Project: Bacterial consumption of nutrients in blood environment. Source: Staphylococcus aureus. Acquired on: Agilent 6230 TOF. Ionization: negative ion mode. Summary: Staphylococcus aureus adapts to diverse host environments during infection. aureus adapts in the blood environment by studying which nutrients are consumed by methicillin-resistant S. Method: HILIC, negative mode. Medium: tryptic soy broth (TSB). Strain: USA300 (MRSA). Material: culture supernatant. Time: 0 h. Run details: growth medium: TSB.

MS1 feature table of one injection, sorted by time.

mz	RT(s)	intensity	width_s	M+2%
598.283	616	2.9e4	10	10
290.073	616	8.3e3	21	-
1165.809	617	1.2e4	17	-
360.106	617	1.1e4	28	-
294.054	617	1.1e4	87	-
983.994	617	7.4e3	140	-
216.044	617	6.6e3	6	-
403.158	617	6.5e3	26	-
353.009	618	1.2e4	94	-
250.965	618	6.4e3	81	-
566.256	619	7.5e3	12	-
1065.925	620	1.2e4	76	-
238.985	620	1.2e4	120	-
571.496	620	1.1e4	89	-
1166.812	620	8.8e3	16	56
684.256	620	8.6e3	11	-
379.138	621	1.4e4	10	-
327.071	621	9.6e3	11	-
146.923	621	9.3e3	73	-
1037.989	621	7.4e3	43	-
381.136	621	6.5e3	13	-
217.029	622	2.5e4	95	-
349.126	622	1.2e4	10	-
242.050	622	7.4e3	51	-
136.861	623	4.7e4	104	-
194.097	623	9.6e3	4	-
197.023	623	6.6e3	70	-
286.949	624	2.8e4	45	17
92.927	624	2.7e4	86	-
249.962	624	2.6e4	96	-
463.183	624	1.6e4	22	-
357.132	625	9.9e3	57	-
411.055	625	9.8e3	36	-
555.131	625	8.8e3	96	-
420.997	625	7.7e3	67	-
216.036	625	7.5e3	33	-
240.093	625	6.5e3	89	-
136.886	626	3.8e4	76	-
157.009	626	1.2e4	66	-
218.962	626	1.1e4	56	-
160.914	626	7.6e3	56	-
275.039	627	8.2e3	37	-
422.994	627	6.4e3	54	-
210.967	628	4.5e4	59	-
330.077	628	4.1e4	21	-
112.937	628	2.5e4	123	-
146.964	628	1.9e4	26	-
238.930	628	1.1e4	97	-
182.030	628	1.0e4	54	-
186.001	628	8.9e3	45	-
403.178	628	8.4e3	12	-
254.058	628	7.2e3	22	-
454.183	629	2.9e4	17	-
133.923	629	1.2e4	94	-
279.081	629	9.2e3	23	-
248.039	629	7.4e3	63	-
174.044	630	1.0e4	21	-
90.125	630	8.9e3	10	-
378.161	630	7.8e3	15	-
201.064	630	6.6e3	11	-
155.011	631	2.9e4	72	-
376.166	631	1.7e4	18	-
595.143	631	8.6e3	12	-
485.199	631	7.1e3	13	-
176.041	631	6.8e3	24	-
252.061	632	2.0e4	17	-
184.073	632	1.1e4	20	-
81.978	633	1.9e4	95	-
296.051	633	1.3e4	5	-
268.038	633	7.2e3	55	-
160.841	635	1.0e4	56	-
461.141	635	8.5e3	9	-
451.119	635	7.7e3	5	-
418.173	635	7.3e3	42	-
393.151	636	3.7e4	9	-
631.250	636	2.4e4	9	23
116.927	636	1.5e4	120	-
391.156	636	8.6e3	12	-
591.282	636	7.3e3	10	-
329.150	636	7.2e3	11	-
319.124	636	7.0e3	13	-
389.157	637	2.5e4	5	-
194.101	637	1.1e4	18	-
507.147	637	1.0e4	6	-
353.181	637	9.8e3	10	-
600.244	637	6.6e3	11	-
362.145	638	3.4e4	12	-
398.123	638	1.7e4	12	-
741.323	638	1.1e4	9	-
676.305	639	5.2e4	9	11
90.133	639	8.8e3	8	-
698.286	639	8.1e3	10	-
296.097	640	4.4e4	9	-
665.301	640	1.3e4	10	47
734.263	640	1.2e4	10	51
251.092	640	9.9e3	34	-
250.093	641	4.4e4	9	-
309.156	641	1.1e4	9	-
571.131	641	6.5e3	8	-
406.148	644	1.3e4	6	-
441.209	644	7.6e3	12	-
335.061	645	1.8e4	71	-
351.083	645	8.2e3	23	-
566.258	646	1.5e4	7	-
407.167	646	1.1e4	39	-
600.229	646	7.8e3	6	-
568.214	647	3.6e4	6	39
590.196	647	9.8e3	7	-
350.103	647	7.6e3	5	-
329.146	647	7.3e3	15	-
770.342	648	1.4e4	6	-
705.330	648	1.2e4	7	-
486.187	648	7.0e3	5	-
967.397	649	2.9e4	7	16
945.416	649	1.8e4	7	-
310.114	650	2.9e4	7	-
264.109	650	2.7e4	7	-
297.102	650	2.4e4	4	-
513.222	650	2.0e4	7	-
535.207	650	1.1e4	6	-
557.187	650	8.5e3	5	-
355.062	650	7.5e3	8	-
333.084	650	7.2e3	8	-
768.894	651	9.2e3	10	-
277.107	653	2.6e4	7	-
420.164	653	2.1e4	6	-
355.122	654	2.2e4	6	-
479.227	654	1.8e4	7	-
720.301	654	1.7e4	9	-
221.060	654	1.1e4	8	-
111.867	655	7.6e3	19	-
638.268	656	4.7e4	6	40
818.407	656	4.6e4	6	18
648.296	656	3.6e4	6	-
840.390	656	2.2e4	6	19
716.284	656	1.4e4	6	-
706.255	656	1.3e4	6	60
678.276	656	1.2e4	7	-
670.278	656	1.1e4	7	-
774.241	656	9.7e3	7	-
696.231	656	8.8e3	9	-
898.346	656	8.6e3	6	-
784.272	656	7.9e3	7	-
1183.606	656	7.8e3	5	-
722.252	656	6.9e3	5	-
419.092	658	1.1e4	5	-
697.238	658	8.5e3	7	-
493.242	658	8.3e3	7	-
686.259	658	7.4e3	9	-
291.121	659	1.9e4	7	-
369.138	659	1.4e4	7	-
756.267	659	7.4e3	6	-
422.168	660	1.5e4	25	49
571.130	660	7.1e3	6	-
500.184	661	1.3e4	15	-
335.060	662	2.1e4	23	-
357.041	662	1.5e4	73	-
172.940	663	3.3e4	37	-
140.985	663	3.1e4	103	-
651.345	663	2.1e4	6	-
363.036	663	1.6e4	99	-
316.947	663	9.1e3	95	-
355.006	663	8.9e3	95	-
323.072	663	8.8e3	58	-
509.040	663	8.5e3	37	-
375.064	664	1.6e4	26	-
130.955	665	1.9e4	85	-
431.024	665	1.1e4	101	-
839.388	665	7.2e3	4	-
153.973	665	6.6e3	25	-
1037.993	665	6.6e3	42	-
119.946	666	2.4e4	36	-
439.187	666	6.6e3	4	-
90.134	667	9.9e3	4	-
103.975	667	8.5e3	20	-
209.971	667	6.9e3	16	-
307.077	667	6.4e3	43	-
374.068	668	3.0e4	26	-
550.262	668	2.3e4	6	-
204.969	668	1.5e4	94	-
154.973	668	1.5e4	90	-
351.093	668	9.6e3	12	-
306.082	668	8.9e3	34	-
104.953	669	3.0e4	92	-
94.924	669	1.8e4	81	-
629.261	669	1.6e4	7	-
121.943	669	9.8e3	20	-
499.010	669	9.2e3	24	-
306.918	669	8.3e3	91	-
651.240	669	7.9e3	6	-
667.339	670	1.2e4	5	-
162.838	670	9.9e3	54	-
375.147	671	7.8e3	4	-
264.147	672	4.4e4	6	-
342.163	672	3.9e4	6	-
239.088	672	3.2e4	114	-
164.946	672	2.5e4	83	-
266.144	672	1.5e4	6	-
98.957	672	9.0e3	73	-
343.161	672	8.7e3	4	-
291.164	672	6.7e3	7	-
111.868	673	7.7e3	22	-
232.934	673	7.6e3	83	-
126.954	673	7.2e3	27	-
744.339	674	7.0e3	7	-
319.070	675	6.6e3	7	-
397.081	676	1.2e4	5	-
245.124	676	1.1e4	5	-
463.198	676	8.9e3	7	-
351.087	676	8.7e3	5	-
454.137	677	7.0e3	4	-
293.099	678	4.3e4	6	-
301.129	678	3.9e4	5	-
337.106	678	3.8e4	4	-
415.124	678	2.7e4	5	-
290.109	678	2.4e4	5	-
353.101	678	2.1e4	6	-
316.114	678	1.9e4	8	-
371.122	678	1.6e4	7	-
539.229	678	1.5e4	4	-
352.092	678	1.5e4	6	-
228.116	678	1.3e4	4	-
339.102	678	1.3e4	5	-
335.149	678	1.0e4	13	-
495.229	679	2.8e4	6	-
257.124	679	2.6e4	8	-
501.247	679	1.6e4	5	-
260.124	679	8.8e3	7	-
434.170	679	7.4e3	5	-
283.103	680	5.4e4	5	-
629.308	680	4.0e4	5	-
375.152	680	3.0e4	4	-
373.207	680	2.9e4	4	-
330.141	680	2.2e4	5	-
566.276	680	2.0e4	4	-
695.300	680	1.4e4	4	-
321.078	680	1.2e4	4	-
402.190	680	1.1e4	6	-
847.420	680	9.1e3	4	-
407.237	680	8.5e3	5	-
523.205	680	7.8e3	5	-
925.516	680	7.5e3	5	-
289.108	680	7.1e3	8	-
396.188	681	3.1e4	5	-
803.419	681	1.8e4	4	-
705.374	681	1.7e4	5	-
399.096	681	1.3e4	6	-
590.334	681	1.2e4	5	-
633.301	681	9.5e3	6	-
359.193	681	9.1e3	4	-
592.287	681	9.0e3	4	-
788.462	681	8.6e3	4	-
527.250	681	7.5e3	4	-
340.195	681	7.3e3	5	-
786.480	681	7.3e3	4	-
586.318	681	6.7e3	9	-
738.392	681	6.7e3	4	-
673.401	682	3.7e4	4	-
380.228	682	3.1e4	4	-
485.229	682	2.3e4	5	-
526.331	682	1.6e4	4	-
562.329	682	1.5e4	4	-
270.058	682	1.4e4	8	-
480.209	682	1.4e4	5	-
744.435	682	9.2e3	4	-
633.361	682	8.1e3	7	-
746.355	683	3.7e4	7	-
684.384	683	2.3e4	5	-
512.317	683	2.2e4	4	-
553.369	683	2.1e4	3	-
471.242	683	2.1e4	4	-
920.465	683	1.9e4	6	-
812.433	683	1.7e4	7	-
357.249	683	1.6e4	9	-
463.259	683	1.6e4	6	-
720.357	683	1.2e4	9	-
768.341	683	1.0e4	7	-
546.250	683	9.2e3	8	-
292.165	683	8.9e3	5	-
371.263	683	8.1e3	4	-
942.451	683	7.7e3	5	-
894.468	683	7.7e3	5	-
789.474	683	7.3e3	6	-
632.300	683	6.8e3	6	-
615.366	683	6.6e3	6	-
1116.559	683	6.4e3	5	-
502.283	684	4.0e4	7	-
676.391	684	3.4e4	8	-
1096.668	684	3.0e4	4	-
367.122	684	2.4e4	6	-
675.382	684	2.2e4	8	-
922.555	684	2.2e4	5	-
748.441	684	2.1e4	5	-
408.198	684	1.6e4	5	-
640.403	684	1.6e4	5	-
698.376	684	1.2e4	6	-
770.428	684	1.2e4	4	-
642.324	684	1.1e4	6	-
753.396	684	7.7e3	7	-
452.177	684	6.7e3	5	-
366.213	685	4.4e4	7	-
520.287	685	4.1e4	6	-
350.155	685	2.4e4	9	-
286.186	685	6.9e3	5	-
695.438	686	4.9e4	8	9
290.036	686	4.8e4	6	-
331.112	686	4.4e4	7	-
222.048	686	2.0e4	12	-
731.414	686	1.8e4	8	43
403.125	686	9.4e3	5	-
393.219	687	5.1e4	9	-
369.196	687	5.0e4	9	-
543.309	687	3.0e4	8	-
219.108	687	2.2e4	9	-
585.315	687	1.9e4	11	-
437.186	687	1.8e4	7	-
565.294	687	1.5e4	10	-
717.418	687	1.4e4	6	-
579.288	687	1.4e4	9	-
414.143	687	1.3e4	12	-
231.062	687	9.6e3	9	-
544.304	687	9.3e3	6	-
302.146	687	8.1e3	5	-
334.125	687	7.9e3	6	-
317.143	687	7.7e3	6	-
534.302	687	6.9e3	9	-
584.321	687	6.7e3	7	-
209.079	688	5.0e4	9	-
383.190	688	4.6e4	10	42
411.201	688	2.7e4	11	-
401.089	688	1.9e4	9	-
645.369	688	1.9e4	7	-
211.077	688	1.7e4	8	-
661.367	688	1.5e4	8	-
458.294	688	8.6e3	9	-
394.158	689	3.0e4	8	-
368.192	689	3.0e4	10	-
432.291	689	1.5e4	6	-
131.081	689	1.5e4	7	-
247.129	689	1.1e4	7	-
801.369	689	1.1e4	6	-
447.181	689	9.9e3	4	-
323.076	689	8.8e3	30	-
610.388	689	7.8e3	6	-
621.308	689	7.1e3	6	-
338.182	690	4.6e4	13	-
260.124	690	4.3e4	6	-
373.203	690	4.0e4	5	-
294.157	690	3.7e4	5	-
283.104	690	3.2e4	4	-
617.313	690	3.1e4	5	-
531.279	690	2.8e4	4	-
454.298	690	2.1e4	8	-
443.210	690	1.6e4	6	-
484.283	690	1.5e4	6	-
550.279	690	9.3e3	5	-
245.056	690	7.4e3	8	-
540.247	690	7.2e3	4	-
377.068	690	6.7e3	8	-
433.181	691	5.2e4	9	-
633.301	691	5.1e4	4	-
352.196	691	4.7e4	5	-
429.196	691	4.6e4	5	-
688.371	691	3.2e4	6	-
503.353	691	3.1e4	4	-
473.222	691	3.0e4	5	-
669.343	691	3.0e4	5	-
355.084	691	2.9e4	4	-
656.380	691	1.8e4	8	-
515.311	691	1.8e4	6	-
793.447	691	1.6e4	4	-
618.324	691	1.5e4	5	-
640.381	691	1.5e4	6	-
519.298	691	1.4e4	6	-
607.293	691	1.4e4	6	-
711.408	691	1.3e4	5	-
379.208	691	1.3e4	4	-
657.385	691	1.3e4	8	-
597.327	691	1.2e4	5	-
457.224	691	1.1e4	5	-
1055.606	691	1.1e4	4	-
717.397	691	1.0e4	10	-
453.222	691	9.5e3	7	-
516.232	691	8.0e3	6	-
562.272	691	7.8e3	8	-
409.208	691	7.4e3	4	-
576.304	691	6.7e3	4	-
511.323	692	4.2e4	10	-
644.342	692	3.3e4	5	-
459.207	692	2.9e4	7	-
351.179	692	2.8e4	16	-
463.259	692	2.5e4	5	-
425.213	692	2.5e4	7	-
343.233	692	2.4e4	5	-
470.269	692	2.4e4	7	-
713.403	692	2.3e4	6	-
583.314	692	1.5e4	7	-
471.281	692	1.5e4	7	-
590.378	692	1.3e4	4	-
553.298	692	1.2e4	9	-
